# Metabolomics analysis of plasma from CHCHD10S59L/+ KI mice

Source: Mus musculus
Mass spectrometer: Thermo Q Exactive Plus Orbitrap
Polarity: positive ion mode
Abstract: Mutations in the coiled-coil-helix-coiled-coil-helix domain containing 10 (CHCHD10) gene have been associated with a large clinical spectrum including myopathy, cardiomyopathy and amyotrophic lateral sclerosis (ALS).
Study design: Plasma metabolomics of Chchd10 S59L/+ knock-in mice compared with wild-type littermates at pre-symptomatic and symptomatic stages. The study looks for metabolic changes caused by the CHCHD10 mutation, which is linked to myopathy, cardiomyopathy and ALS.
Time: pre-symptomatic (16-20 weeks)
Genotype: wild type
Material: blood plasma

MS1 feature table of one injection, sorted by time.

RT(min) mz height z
2.39 160.061 3.2e5 -
2.39 378.210 1.5e6 -
2.39 166.073 1.1e6 -
2.39 153.070 6.7e5 -
2.39 116.062 4.8e5 -
2.39 331.133 3.8e5 -
2.40 208.070 1.8e6 -
2.40 222.069 5.0e5 -
2.40 518.371 4.1e5 -
2.40 562.362 4.0e5 -
2.40 122.097 2.5e6 -
2.40 151.031 8.9e5 -
2.40 298.115 6.7e5 -
2.40 143.086 5.3e5 -
2.40 89.039 3.3e5 -
2.40 137.015 3.1e5 -
2.41 469.253 1.4e6 -
2.41 515.316 1.1e6 -
2.41 547.343 6.9e5 -
2.41 464.277 6.5e5 -
2.41 365.207 5.8e5 -
2.41 379.213 4.8e5 -
2.41 365.218 4.5e5 -
2.41 355.264 3.4e5 -
2.41 482.274 2.2e6 1
2.41 518.307 1.6e6 -
2.41 535.333 8.3e5 -
2.41 535.323 7.5e5 -
2.41 420.239 6.2e5 -
2.41 257.114 4.7e5 -
2.41 387.211 4.3e5 -
2.41 167.045 3.6e5 -
2.41 378.220 3.5e5 -
2.41 446.256 6.7e5 -
2.41 144.094 4.7e5 -
2.41 235.072 3.2e5 -
2.42 165.011 2.0e6 -
2.42 518.295 1.7e6 1
2.42 500.285 6.3e5 -
2.42 272.223 4.3e5 -
2.42 67.055 3.7e5 -
2.42 106.087 1.8e6 -
2.42 445.217 4.8e5 -
2.42 512.305 4.0e5 -
2.42 476.284 3.6e5 -
2.42 740.637 3.6e5 -
2.43 419.238 1.9e6 -
2.43 224.048 1.8e6 -
2.43 128.062 7.7e5 -
2.43 226.045 6.5e5 -
2.43 207.026 6.3e5 -
2.43 217.061 5.1e5 -
2.43 120.081 4.1e5 -
2.43 125.001 3.8e5 -
2.43 147.117 3.5e5 -
2.43 403.206 2.4e6 -
2.43 497.306 1.7e6 -
2.43 315.192 4.7e5 -
2.43 530.279 3.5e5 -
2.43 547.306 3.5e5 -
2.43 211.061 3.5e5 -
2.44 166.042 2.5e6 -
2.44 237.106 2.3e6 -
2.44 445.253 2.1e6 -
2.44 115.054 8.0e5 -
2.44 291.244 7.3e5 -
2.44 223.995 7.1e5 -
2.44 530.316 5.8e5 -
2.44 468.324 4.3e5 -
2.44 300.291 4.2e5 -
2.44 500.297 5.8e5 -
2.44 119.086 5.1e5 -
2.44 294.004 4.7e5 -
2.44 278.176 3.9e5 -
2.44 689.395 3.6e5 -
2.44 518.370 3.3e5 -
2.45 145.050 9.3e5 -
2.45 494.295 3.4e5 -
2.46 154.078 3.8e5 -
2.46 224.175 3.2e5 -
2.46 431.300 1.8e6 -
2.46 199.101 3.5e5 -
2.46 385.196 3.4e5 -
2.47 61.041 1.7e6 -
2.47 241.174 5.6e5 -
2.47 587.316 3.3e5 -
2.47 449.311 1.3e6 1
2.47 224.049 1.1e6 -
2.47 514.285 8.9e5 -
2.47 413.289 7.6e5 -
2.47 233.983 3.2e5 -
2.48 404.210 7.2e5 -
2.48 337.254 6.9e5 -
2.48 483.345 6.8e5 1
2.48 478.264 3.7e5 -
2.48 221.165 3.3e5 -
2.49 449.150 5.9e5 -
2.49 496.274 5.3e5 1
2.49 180.033 2.0e6 -
2.49 126.022 1.8e6 -
2.49 258.182 1.1e6 -
2.49 666.387 5.6e5 -
2.49 223.145 4.5e5 -
2.49 204.087 4.4e5 -
2.49 599.505 4.2e5 1
2.50 137.046 2.3e6 -
2.50 85.029 1.3e6 -
2.50 238.109 3.1e5 -
2.50 145.050 1.2e6 -
2.50 163.060 6.4e5 -
2.50 536.326 3.2e5 -
2.50 127.039 4.6e5 -
2.50 427.207 3.3e5 -
2.51 180.087 2.3e6 1
2.51 235.093 1.9e6 -
2.51 97.029 5.8e5 -
2.51 296.259 3.1e5 -
2.51 538.282 6.1e5 -
2.51 144.983 3.5e5 -
2.52 531.311 8.0e5 -
2.52 395.401 4.4e5 1
2.52 466.177 4.0e5 -
2.52 461.248 3.4e5 -
2.52 471.233 3.3e5 -
2.52 373.196 1.6e6 -
2.52 271.166 4.8e5 -
2.52 302.306 3.1e5 -
2.53 168.033 5.8e5 -
2.53 162.076 1.8e6 -
2.53 203.053 9.9e5 -
2.54 151.116 6.2e5 -
2.54 83.061 1.2e6 -
2.54 374.200 4.1e5 -
2.54 390.185 4.1e5 -
2.54 349.195 4.1e5 1
2.54 61.041 1.5e6 -
2.55 144.066 2.2e6 -
2.55 88.076 1.5e6 -
2.55 257.187 8.3e5 1
2.55 238.094 7.7e5 -
2.55 395.256 5.2e5 -
2.55 376.179 4.6e5 -
2.55 300.127 3.8e5 -
2.55 489.279 3.1e5 1
2.55 238.100 2.2e6 1
2.55 487.264 8.5e5 -
2.55 136.062 8.4e5 -
2.55 217.083 7.7e5 -
2.55 181.053 5.9e5 -
2.55 228.124 3.9e5 -
2.55 200.056 3.9e5 -
2.55 398.266 3.7e5 -
2.56 325.249 7.8e5 1
2.56 271.093 3.3e5 -
2.56 295.133 2.1e6 1
2.56 485.248 7.4e5 -
2.56 226.144 4.2e5 -
2.56 483.233 4.1e5 1
2.57 371.180 9.6e5 -
2.57 186.149 4.8e5 -
2.57 433.233 4.1e5 -
2.57 241.082 3.3e5 -
2.60 131.086 5.1e5 -
2.62 155.086 1.0e6 1
2.62 161.133 3.1e5 -
2.62 392.201 3.0e5 -
2.62 405.222 1.4e6 -
2.62 149.101 7.7e5 -
2.62 179.086 5.5e5 -
2.62 81.071 3.0e5 -
2.62 501.287 1.6e6 -
2.62 141.070 1.2e6 -
2.62 174.077 7.5e5 -
2.62 133.102 7.1e5 -
2.62 207.106 4.7e5 -
2.62 391.285 3.8e5 -
2.62 215.085 3.8e5 -
2.62 372.139 3.4e5 -
2.62 354.175 3.1e5 -
2.63 169.102 9.9e5 -
2.64 117.070 7.3e5 -
2.64 414.338 5.3e5 1
2.64 136.022 3.1e5 -
2.64 118.087 2.5e6 -
2.64 126.022 1.9e6 -
2.64 515.316 1.4e6 -
2.64 83.061 1.3e6 -
2.64 143.086 1.2e6 -
2.64 483.277 1.2e6 -
2.64 142.078 1.1e6 -
2.64 119.086 1.0e6 -
2.64 171.117 1.0e6 -
2.64 115.055 9.1e5 -
2.64 533.006 3.6e5 -
2.64 546.337 3.1e5 -
2.65 338.257 9.5e5 1
2.65 227.180 4.8e5 -
2.65 165.070 4.6e5 -
2.65 153.070 4.4e5 -
2.65 107.086 4.0e5 -
